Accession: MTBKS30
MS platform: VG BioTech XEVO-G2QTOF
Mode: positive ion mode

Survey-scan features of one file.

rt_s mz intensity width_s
59 324.015 1.9e2 9
60 72.082 3.5e2 5
60 305.999 3.3e2 5
60 405.011 3.2e2 5
60 805.188 2.7e2 7
60 157.027 2.0e2 6
61 463.070 2.3e2 9
63 189.039 3.9e2 13
63 98.985 3.9e2 16
63 143.129 2.3e2 7
63 110.009 2.1e2 5
63 259.963 1.5e2 7
64 173.102 2.5e2 9
64 306.010 1.9e2 8
64 363.978 1.8e2 5
64 231.975 2.3e2 7
64 334.963 2.0e2 2
64 171.030 1.9e2 7
64 246.994 1.6e2 4
65 101.023 4.3e2 12
65 177.957 2.3e2 4
65 198.024 1.8e2 5
65 233.062 1.8e2 14
65 324.008 1.4e2 11
65 206.954 1.6e2 4
66 150.075 3.0e2 3
66 146.012 1.3e2 5
66 101.021 2.6e2 6
66 203.957 1.3e2 3
67 123.010 2.1e2 10
67 291.023 4.1e2 4
67 231.962 2.3e2 2
67 159.944 2.1e2 6
67 153.128 1.6e2 2
68 131.031 3.4e2 10
68 324.969 1.7e2 8
68 277.036 3.6e2 4
68 229.977 3.5e2 8
68 131.035 2.4e2 6
69 72.079 1.5e2 7
